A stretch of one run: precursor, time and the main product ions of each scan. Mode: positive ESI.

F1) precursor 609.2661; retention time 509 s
Product m/z: 307.2262 325.2111 326.2127 475.2100 487.2047 521.2554 531.2324 547.2335 607.2546 609.2719
rel_int: 29 28 27 23 22 20 21 25 56 100

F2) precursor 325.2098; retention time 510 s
Product m/z: 61.8927 107.9688 147.1164 153.0923 187.0058 245.0621 310.1728 317.1971 323.2209 325.2124
rel_int: 3 3 3 3 3 3 3 5 5 100

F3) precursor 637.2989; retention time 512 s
Product m/z: 294.9414 352.1964 357.1027 367.1849 431.1918 518.2572 561.2490 562.2539 635.4193 637.3030
rel_int: 10 9 13 9 10 10 13 22 11 100

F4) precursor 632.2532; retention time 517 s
Product m/z: 307.2216 345.2528 347.2453 508.1765 531.2358 537.2220 569.2545 581.2313 613.2334 632.2618
rel_int: 17 13 12 14 17 61 14 14 16 100

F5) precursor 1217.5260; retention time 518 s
Product m/z: 365.2679 468.4429 560.2342 578.1780 591.2701 607.2735 609.2701 610.2686 611.2784 857.5700
rel_int: 6 6 5 5 9 5 100 26 14 5

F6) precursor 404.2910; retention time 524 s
Product m/z: 135.0547 167.0647 246.0818 254.1427 307.2254 323.1201 324.3018 368.2798 385.2931 404.2918
rel_int: 3 3 3 3 16 3 3 3 3 100

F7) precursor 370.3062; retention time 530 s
Product m/z: 105.0725 135.0803 190.8494 207.0556 223.1930 243.2118 330.1273 368.2995 368.4292 370.3073
rel_int: 10 12 12 9 12 11 14 18 9 100

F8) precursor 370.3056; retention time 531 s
Product m/z: 122.0927 130.0641 161.1321 170.1168 173.1335 177.0920 220.9269 296.2929 352.2222 370.3071
rel_int: 8 8 9 7 8 8 7 10 11 100

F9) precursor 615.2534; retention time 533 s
Product m/z: 510.1978 511.2073 524.2273 539.2399 540.2427 541.2531 554.2556 583.2299 594.2725 615.2589
rel_int: 11 8 9 100 52 21 7 15 6 42

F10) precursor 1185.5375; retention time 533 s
Product m/z: 591.2579 593.2769 594.2788 595.2806
rel_int: 10 100 45 12

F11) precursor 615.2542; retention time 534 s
Product m/z: 121.0602 449.2063 497.2013 510.2043 539.2432 540.2382 541.2519 543.2485 583.2313 615.2611
rel_int: 8 8 8 23 100 47 13 9 10 69

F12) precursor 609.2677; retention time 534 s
Product m/z: 475.2199 487.2440 521.2477 522.2616 531.2400 532.2371 550.2665 577.2457 591.2603 609.2724
rel_int: 13 15 15 12 21 14 13 16 21 100

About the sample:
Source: Cyanobacteria
Instrument: maXis
Preparation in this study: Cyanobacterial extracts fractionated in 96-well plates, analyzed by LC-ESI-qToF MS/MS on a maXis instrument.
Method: LC-ESI-qToF MS/MS, maXis
Title: Cyanobacteria
MassIVE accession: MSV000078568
